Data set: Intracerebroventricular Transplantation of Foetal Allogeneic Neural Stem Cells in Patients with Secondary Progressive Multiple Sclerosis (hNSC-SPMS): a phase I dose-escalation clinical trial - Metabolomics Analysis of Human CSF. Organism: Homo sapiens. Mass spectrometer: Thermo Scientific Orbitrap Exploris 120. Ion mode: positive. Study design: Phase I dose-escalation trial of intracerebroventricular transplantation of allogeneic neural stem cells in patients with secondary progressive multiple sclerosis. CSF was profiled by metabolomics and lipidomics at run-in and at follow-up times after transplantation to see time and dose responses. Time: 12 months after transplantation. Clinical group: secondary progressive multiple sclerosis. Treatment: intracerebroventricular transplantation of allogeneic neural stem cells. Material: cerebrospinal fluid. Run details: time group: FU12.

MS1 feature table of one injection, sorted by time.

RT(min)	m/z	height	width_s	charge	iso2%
0.65	106.9507	2.8e5	2	-	-
0.65	319.2244	1.7e5	3	-	-
0.65	467.1022	1.6e5	3	-	-
0.65	166.0475	1.5e5	3	-	-
0.66	293.2088	4.6e5	4	-	-
0.66	561.1281	4.1e5	4	-	-
0.66	707.1692	3.2e5	3	1	41
0.66	381.2976	3.0e5	3	-	-
0.66	178.0586	2.2e5	2	-	-
0.66	200.0407	2.0e5	2	-	-
0.66	262.9156	8.3e5	1	-	-
0.66	234.8938	7.9e5	1	-	-
0.66	286.9072	7.5e5	1	-	-
0.66	560.1318	5.8e5	4	-	-
0.66	411.0938	3.5e5	4	1	-
0.66	635.1475	3.1e5	4	1	-
0.66	287.0703	1.9e5	1	-	-
0.66	168.0631	1.1e5	3	-	-
0.66	150.9323	5.8e5	1	-	-
0.66	575.1058	1.8e5	3	-	-
0.66	195.0627	1.2e5	4	-	-
0.66	649.1246	1.1e5	4	-	-
0.66	106.0265	9.8e4	3	-	-
0.67	98.9190	8.2e5	1	-	-
0.67	224.8649	7.5e5	1	-	-
0.67	340.7822	7.0e5	1	-	-
0.67	259.0277	2.0e5	1	-	-
0.67	562.1289	1.5e5	3	-	-
0.67	98.9201	1.4e5	1	-	-
0.67	501.0866	1.2e5	2	-	-
0.67	610.5638	8.6e5	1	-	-
0.67	270.7976	8.4e5	1	-	-
0.67	552.6053	8.3e5	1	-	-
0.67	225.0345	8.0e5	1	-	-
0.67	330.7533	7.6e5	1	-	-
0.67	504.6295	7.3e5	1	-	-
0.67	424.8720	7.0e5	1	-	-
0.67	506.6264	6.3e5	1	-	-
0.67	274.7918	6.2e5	1	-	-
0.67	564.5851	6.0e5	1	-	-
0.67	450.6650	6.0e5	1	-	-
0.67	386.7149	5.6e5	1	-	-
0.67	378.7292	5.4e5	1	-	-
0.67	332.7504	4.9e5	1	-	-
0.67	566.5821	4.5e5	1	-	-
0.67	504.8719	4.3e5	1	-	-
0.67	602.5758	4.3e5	1	-	-
0.67	328.7562	4.3e5	1	-	-
0.67	142.9006	4.2e5	2	-	-
0.67	542.7864	4.2e5	1	-	-
0.67	212.8389	4.2e5	1	-	-
0.67	316.9863	4.0e5	2	-	-
0.67	214.8360	3.3e5	1	-	-
0.67	554.6020	2.8e5	1	-	-
0.67	538.7920	2.7e5	1	-	-
0.67	502.6324	2.4e5	1	-	-
0.67	374.9450	2.2e5	2	-	-
0.67	320.7706	2.0e5	1	-	-
0.67	544.7833	1.3e5	1	-	-
0.68	364.9162	8.5e5	2	-	-
0.68	366.9132	8.4e5	1	-	-
0.68	846.5886	8.3e5	1	-	-
0.68	152.0318	8.1e5	1	-	-
0.68	844.5916	7.8e5	1	-	-
0.68	786.4370	7.8e5	1	-	-
0.68	672.7131	7.3e5	1	-	-
0.68	728.6745	7.0e5	1	-	-
0.68	786.6332	6.9e5	1	-	-
0.68	778.4486	6.9e5	1	-	-
0.68	260.1968	6.8e5	1	-	-
0.68	544.6172	6.6e5	1	-	-
0.68	482.8305	6.5e5	2	-	-
0.68	308.9545	6.5e5	2	-	-
0.68	788.6302	5.7e5	1	-	-
0.68	156.0767	5.7e5	2	-	-
0.68	422.8748	5.3e5	1	-	-
0.68	796.4195	5.3e5	1	-	-
0.68	562.5880	5.1e5	1	-	-
0.68	848.5857	5.1e5	1	-	-
0.68	798.4169	5.0e5	1	-	-
0.68	508.6234	5.0e5	1	-	-
0.68	730.6716	4.9e5	1	-	-
0.68	250.9959	4.9e5	2	-	-
0.68	842.5945	4.6e5	1	-	-
0.68	444.6735	4.5e5	1	-	-
0.68	540.7893	4.4e5	1	-	-
0.68	185.0322	4.3e5	1	-	-
0.68	608.7632	4.2e5	1	-	-
0.68	784.6362	4.2e5	1	-	-
0.68	598.7480	4.1e5	1	-	-
0.68	600.7463	4.0e5	2	-	-
0.68	484.8277	3.8e5	1	-	-
0.68	480.8334	3.6e5	1	-	-
0.68	426.8689	3.6e5	1	-	-
0.68	666.7218	3.4e5	1	-	-
0.68	510.8167	3.3e5	1	-	-
0.68	902.5503	3.2e5	1	-	-
0.68	674.7100	3.1e5	1	-	-
0.68	170.9698	2.9e5	1	-	-
0.68	658.7058	2.8e5	2	-	-
0.68	790.6276	2.8e5	1	-	-
0.68	368.9102	2.6e5	1	-	-
0.68	502.8745	2.6e5	1	-	-
0.68	328.9987	2.3e5	1	-	-
0.68	512.8139	2.3e5	1	-	-
0.68	802.4114	2.0e5	1	-	-
0.68	506.8687	1.6e5	1	-	-
0.68	156.0421	1.5e5	2	-	-
0.68	552.8015	8.6e5	1	-	-
0.68	263.0737	8.0e5	3	-	-
0.68	498.8369	7.3e5	1	-	-
0.68	120.0656	7.2e5	1	-	-
0.68	554.7984	6.0e5	1	-	-
0.68	550.8049	4.6e5	1	-	-
0.68	614.7543	4.5e5	1	-	-
0.68	726.6774	3.8e5	2	-	-
0.68	164.0294	3.7e5	1	-	-
0.68	436.8841	3.5e5	1	-	-
0.68	556.7957	2.7e5	1	-	-
0.68	790.8233	1.4e5	1	-	-
0.68	604.9351	1.1e5	1	-	-
0.69	261.0112	8.0e5	1	-	-
0.69	144.0655	6.7e5	3	-	-
0.69	189.1345	6.4e5	1	-	-
0.69	499.0333	5.0e5	1	-	-
0.69	211.0188	4.9e5	1	-	-
0.69	616.9476	3.3e5	1	-	-
0.69	614.9508	2.9e5	1	-	-
0.69	87.0805	2.6e5	2	-	-
0.69	263.0082	2.6e5	1	-	-
0.69	276.1189	2.6e5	1	-	-
0.69	117.0548	1.8e5	2	-	-
0.69	618.9449	1.5e5	1	-	-
0.69	99.0442	1.5e5	2	-	-
0.69	85.0285	1.2e5	2	-	-
0.69	238.9669	7.6e5	1	-	-
0.69	249.1557	7.1e5	1	-	-
0.69	176.0406	6.5e5	1	-	-
0.69	332.0952	6.5e5	1	-	-
0.69	310.1132	4.6e5	2	-	-
0.69	231.1451	3.5e5	1	-	-
0.69	354.0771	3.5e5	1	-	-
0.69	94.0652	2.3e5	2	-	-
0.69	255.0969	2.3e5	1	-	-
0.69	233.0631	2.3e5	2	-	-
0.69	335.0949	2.0e5	1	-	-
0.69	133.0739	1.9e5	1	-	-
0.69	429.0624	1.6e5	1	-	-
0.69	87.0441	1.6e5	2	-	-
0.69	292.1027	1.4e5	2	-	-
0.70	146.1176	3.0e5	1	-	-
0.70	170.0326	3.0e5	1	-	-
0.70	245.1357	2.9e5	1	-	-
0.70	138.0550	2.0e5	1	-	-
0.70	162.9977	2.0e5	1	-	-
0.70	579.1715	1.6e5	2	-	-
0.70	277.0893	1.1e5	2	-	-
0.70	505.1527	1.1e5	2	-	-
0.70	83.0217	9.1e4	2	-	-
0.70	244.0791	4.9e5	2	-	-
0.70	187.0576	3.6e5	1	-	-
0.70	143.0815	3.1e5	1	-	-
0.70	246.1084	2.4e5	1	-	-
0.70	116.0707	2.4e5	3	-	-
0.70	201.1598	1.8e5	1	-	-
0.70	269.0742	1.7e5	1	-	-
0.70	129.0545	1.3e5	2	-	-
0.71	283.1400	8.2e5	1	-	-
0.71	252.9720	7.7e5	1	-	-
0.71	247.1287	7.6e5	1	-	-
0.71	247.0924	7.5e5	1	-	-
0.71	144.1019	7.5e5	1	-	-
0.71	165.0546	7.4e5	1	-	-
0.71	267.0587	7.2e5	1	-	-
0.71	233.1131	6.8e5	1	-	-
0.71	211.0689	6.6e5	1	-	-
0.71	153.0407	6.1e5	1	-	-
0.71	157.0971	6.1e5	1	-	-
0.71	261.1443	6.0e5	1	-	-
0.71	314.0845	5.8e5	1	-	-
0.71	274.0921	5.5e5	1	-	-
0.71	148.0604	5.4e5	1	-	-
0.71	262.1648	5.4e5	1	-	-
0.71	158.1175	5.3e5	1	-	-
0.71	176.1280	5.1e5	1	-	-
0.71	173.0420	4.7e5	1	-	-
0.71	171.1127	4.4e5	1	-	-
0.71	148.0427	4.3e5	1	-	-
0.71	186.1124	4.2e5	1	-	-
0.71	177.1021	4.1e5	1	-	-
0.71	224.1280	3.8e5	1	-	-
0.71	295.0594	3.4e5	1	-	-
0.71	188.1280	3.3e5	1	-	-
0.71	111.0555	3.2e5	2	-	-
0.71	248.1492	3.1e5	1	-	-
0.71	257.0743	3.1e5	1	-	-
0.71	152.0473	3.0e5	1	-	-
0.71	291.0699	2.9e5	1	-	-
0.71	212.9995	2.8e5	1	-	-
0.71	144.9821	2.5e5	1	-	-
0.71	115.0504	2.3e5	2	-	-
0.71	102.1279	2.2e5	1	-	-
0.71	113.0347	2.1e5	1	-	-
0.71	159.1127	2.1e5	1	-	-
0.71	125.0710	1.9e5	1	-	-
0.71	142.0863	1.9e5	1	-	-
0.71	251.0137	1.8e5	1	-	-
0.71	133.0496	1.8e5	2	-	-
0.71	180.1018	1.6e5	1	-	-
0.71	168.0642	1.6e5	2	-	-
0.71	148.9821	1.6e5	1	-	-
0.71	189.0733	1.4e5	1	-	-
0.71	157.0131	1.4e5	1	-	-
0.71	108.0809	1.3e5	1	-	-
0.71	218.9875	1.3e5	1	-	-
0.71	143.0339	1.1e5	68	-	-
0.71	190.0709	1.1e5	1	-	-
0.71	147.0652	1.0e5	2	-	-
0.71	186.0760	1.0e5	2	-	-
0.71	189.0388	9.6e4	2	-	-
0.71	110.0602	9.5e4	1	-	-
0.71	259.9835	9.5e4	1	-	-
0.71	250.1045	9.2e4	1	-	-
0.71	168.1019	9.0e4	1	-	-
0.71	190.9926	7.9e4	1	-	-
0.71	155.0815	6.7e4	2	-	-
0.71	273.0483	6.7e4	1	-	-
0.71	235.2056	6.6e4	4	-	-
0.71	191.9621	6.1e4	3	-	-
0.71	96.0445	4.9e5	1	-	-
0.71	90.0551	4.1e5	2	-	-
0.71	193.0971	3.9e5	1	-	-
0.71	242.9820	3.4e5	1	-	-
0.71	175.0477	3.1e5	1	-	-
0.71	151.0965	2.7e5	1	-	-
0.71	170.0923	2.3e5	1	-	-
0.71	175.0016	2.2e5	1	-	-
0.71	263.0163	1.9e5	2	-	-
0.71	172.1331	1.8e5	2	-	-
0.71	146.0812	1.7e5	2	-	-
0.71	106.0501	1.4e5	2	-	-
0.71	126.0551	1.3e5	5	-	-
0.71	124.0394	1.2e5	4	-	-
0.71	152.0706	9.6e4	2	-	-
0.71	126.0221	8.0e4	2	-	-
0.71	87.0918	7.2e4	3	-	-
0.71	158.0812	6.7e4	67	-	-
0.71	187.1263	5.3e4	66	-	-
0.71	329.1596	6.8e5	87	-	-
0.71	250.0379	6.3e5	1	-	-
0.71	84.0445	6.1e5	6	-	-
0.71	135.0029	4.7e5	1	-	-
0.71	271.2268	4.2e5	68	-	-
0.71	102.0552	2.6e5	68	-	-
0.71	593.1580	1.9e5	86	-	-
0.71	277.0320	1.8e5	2	-	-
0.71	272.0199	1.5e5	1	-	-
0.71	99.5123	1.5e5	2	-	-
0.71	128.0707	1.4e5	68	-	-
0.71	76.0393	1.3e5	2	-	-
0.71	537.1498	8.7e4	56	-	-
0.71	114.0915	7.8e4	2	-	-
0.71	210.0501	7.2e4	1	-	-
0.71	88.0758	5.8e4	3	-	-
0.72	82.9450	6.5e5	2	-	-
0.72	132.9872	4.1e5	1	-	-
0.72	318.9698	4.0e5	2	-	-
0.72	171.1492	1.8e5	68	-	-
0.72	231.0839	1.3e5	1	-	-
0.72	151.0352	1.3e5	2	-	-
0.72	285.2424	1.0e5	52	-	-
0.72	170.1175	1.0e5	4	-	-
0.72	667.1770	1.0e5	68	-	-
0.72	152.0220	9.8e4	1	-	-
0.72	233.9821	8.8e4	1	-	-
0.72	380.9226	8.0e4	1	-	-
0.72	441.1885	7.7e4	4	-	-
0.72	199.1805	6.3e4	37	-	-
0.72	429.0887	4.9e4	1	-	-
0.72	98.9190	4.7e4	3	-	-
0.72	265.9980	2.3e5	2	-	-
0.72	494.8430	1.5e5	2	-	-
0.72	140.9036	1.3e5	4	-	-
0.72	208.8909	1.3e5	2	-	-
0.72	492.8458	8.8e4	2	-	-
0.72	496.8399	8.4e4	2	-	-
0.72	188.0706	7.7e4	3	-	-
0.72	267.9951	7.2e4	2	-	-
0.72	405.1066	6.0e4	11	-	-
0.72	649.1244	5.1e4	2	-	-
0.73	256.8207	3.5e5	4	-	-
0.73	477.1464	2.8e5	11	1	-
0.73	181.0718	2.7e5	6	-	-
0.73	258.8178	1.6e5	4	-	-
0.73	230.0214	1.2e5	2	-	-
0.73	372.7380	1.0e5	4	-	-
0.73	312.7823	6.3e4	5	-	-
0.73	272.7947	4.7e4	2	-	-
0.73	239.1489	3.4e5	3	1	-
0.73	240.1805	9.4e4	3	-	-
0.73	430.6967	6.3e4	4	-	-
0.73	370.7409	6.0e4	3	-	-
0.73	432.6938	5.5e4	5	-	-
0.73	275.1100	4.8e4	2	-	-
0.74	314.7794	1.3e5	5	-	-
0.74	316.7764	8.2e4	5	-	-
0.74	582.2075	8.0e4	5	1	-
0.74	205.0971	7.8e4	3	-	-
0.74	284.1340	5.0e4	4	-	-
0.74	185.1284	1.1e5	3	-	-
0.75	175.0899	6.0e4	65	-	-
0.76	170.9698	6.0e4	4	-	-
0.77	147.0029	1.9e5	2	-	-
0.77	204.9615	7.6e4	3	-	-
0.77	262.9201	5.5e4	3	-	-
0.78	258.9801	2.8e5	4	1	-
0.78	131.9299	1.1e5	9	-	-
0.79	236.9982	8.0e5	4	1	-
0.79	316.9388	1.3e5	4	-	-
0.80	172.9563	5.7e5	9	1	32
0.80	149.9404	9.6e4	10	-	-
0.80	175.9546	6.9e4	9	-	-
0.81	127.9795	7.7e4	5	-	-
0.81	203.9747	6.2e4	7	-	-
0.81	94.0452	2.3e5	4	-	-
0.81	99.0137	1.8e5	2	-	-
0.81	105.5201	7.7e4	6	-	-
0.81	83.0376	7.4e4	16	-	-
0.81	99.0122	4.9e4	2	-	-
0.82	90.0085	9.2e4	2	-	-
0.82	82.5372	6.8e5	7	-	-
0.82	83.5359	1.0e5	6	-	-
0.83	168.9825	6.3e4	9	-	-
0.83	177.0083	5.4e4	5	-	-
0.83	145.9899	4.6e4	4	-	-
0.83	158.9977	7.2e4	4	-	-
0.83	182.0291	6.7e4	5	-	-
0.83	143.0396	6.2e4	6	-	-
0.84	99.0139	1.6e5	6	-	-
0.84	134.0393	6.4e4	4	-	-
0.84	73.5318	1.3e5	5	-	-
0.84	186.0086	7.0e4	6	-	-
0.84	106.5203	5.1e4	6	-	-
0.85	177.0393	1.2e5	3	-	-
0.85	173.9803	7.4e4	5	-	-
0.85	173.9774	5.4e4	5	-	-
0.86	149.9560	7.3e4	4	-	-
0.86	162.9927	6.8e4	5	-	-
0.87	190.9875	2.2e5	6	-	-
0.87	126.9717	1.6e5	5	-	-
0.87	170.9816	1.1e5	5	-	-
0.87	140.9958	5.7e4	14	-	-
0.87	90.0085	1.0e5	4	-	-
0.88	144.9569	7.5e4	9	-	-
0.88	186.9562	9.3e4	3	-	-
0.88	161.9696	5.3e4	21	-	-
0.88	303.8837	5.0e4	3	-	-
0.89	204.1230	7.5e5	2	1	-
0.89	173.0420	6.4e5	2	-	-
0.89	185.9833	1.4e5	51	-	-
0.89	211.0689	7.4e4	1	-	-
0.89	141.9586	5.6e5	59	-	-
0.89	159.9691	2.5e5	57	-	-
0.89	184.9855	2.4e5	59	-	-
0.89	186.9809	1.0e5	56	-	-
0.89	135.0030	7.1e4	5	-	-
0.89	162.9674	5.2e4	13	-	-
0.89	143.9590	4.9e4	57	-	-
0.90	140.9872	2.4e5	3	-	-
0.90	230.9825	2.0e5	3	-	-
0.90	245.0268	1.2e5	1	-	-
0.90	275.0087	8.4e4	2	-	-
0.90	281.9224	5.2e4	5	-	-
0.90	247.1289	4.1e5	1	-	-
0.90	233.9821	3.6e5	2	-	-
0.90	148.0427	3.0e5	1	-	-
0.90	166.0723	1.8e5	1	-	-
0.90	163.1230	1.4e5	1	-	-
0.90	123.0555	1.3e5	1	-	-
0.90	224.1281	9.4e4	5	-	-
0.90	284.1340	8.6e4	2	-	-
0.90	251.9927	7.7e4	2	-	-
0.90	256.1027	7.7e4	2	-	-
0.90	205.9872	4.8e4	2	-	-
0.91	230.9901	7.8e5	1	-	-
0.91	175.0237	7.8e5	1	1	-
0.91	193.0342	6.6e5	1	-	-
0.91	159.0277	6.3e5	1	-	-
0.91	440.9809	6.3e5	1	-	-
0.91	166.0533	5.8e5	1	-	-
0.91	212.0078	4.7e5	1	-	-
0.91	262.1285	4.5e5	1	-	-
0.91	157.0131	4.2e5	1	-	-
0.91	409.0195	3.9e5	1	-	-
0.91	359.3157	3.2e5	66	-	-
0.91	290.9784	2.9e5	1	-	-
0.91	393.9829	2.8e5	1	-	-
0.91	139.0026	2.8e5	1	-	-
0.91	429.0253	2.4e5	2	-	-
0.91	204.0189	2.1e5	1	-	-
